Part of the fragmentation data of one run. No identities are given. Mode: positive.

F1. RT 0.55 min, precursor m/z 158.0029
strong (>30%): 125.0026 106.9920 97.0077
medium (5-30%): 98.0965 78.9973
weak (<5%): 158.0029 148.0185 141.1382 130.0884 130.0082 120.0234 111.9683 102.0914

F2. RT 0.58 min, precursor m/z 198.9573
strong (>30%): 188.9732 90.9768
medium (5-30%): 198.9572 196.9619 84.9599
weak (<5%): 186.9782 175.9970 170.9621 170.1777 168.9670 155.0338 141.1389 139.0760 135.0807 132.9665 125.0027 121.1011 111.1170 107.0856 102.9704

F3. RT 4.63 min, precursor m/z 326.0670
strong (>30%): 167.9939 159.0807
medium (5-30%): 326.0673
weak (<5%): 131.0857 87.0442

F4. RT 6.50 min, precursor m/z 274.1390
strong (>30%): 274.1392
medium (5-30%): 257.1396 256.1898 256.1445 244.9776 239.1633 239.1283 238.1807 222.9030 221.1532 221.1180 212.1646 193.1224 179.1067 175.1486 167.1071 155.1068 135.1165 123.1167 123.0806 121.0648 111.0805 107.0855 105.0702 99.0442 95.0857 91.8923 86.0602 83.0492
weak (<5%): 121.1018 92.9842

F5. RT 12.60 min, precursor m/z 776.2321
strong (>30%): 359.0287 355.0702 299.0619 285.0098 225.0431 223.0638 91.0575
medium (5-30%): 429.0886 373.0797 371.1017 344.9764 342.9967 341.0178 324.9869 303.0204 297.0817 283.0311 281.0511 268.9785 239.0945 227.0217 167.0556 149.0450
weak (<5%): 503.1043 445.1205 429.0309 415.0379 312.7909 312.7529 284.9770 266.9963 225.0223 221.0840 114.0736 93.0367 75.0262

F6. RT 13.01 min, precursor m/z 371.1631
strong (>30%): 371.1627 125.0907 124.0870
medium (5-30%): 319.8739 297.3349 268.2632 90.9768
weak (<5%): 312.8303 312.7998 248.1694 129.1385 112.1124 79.9278

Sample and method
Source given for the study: Ocean Environmental Samples
Instrument: Q Exactive
Study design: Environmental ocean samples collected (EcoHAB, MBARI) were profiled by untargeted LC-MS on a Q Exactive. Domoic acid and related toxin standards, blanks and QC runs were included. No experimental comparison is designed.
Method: Q Exactive
Project: 220420 EcoHABMBARI0421 EnvMetabOrbi
Keywords: Ocean
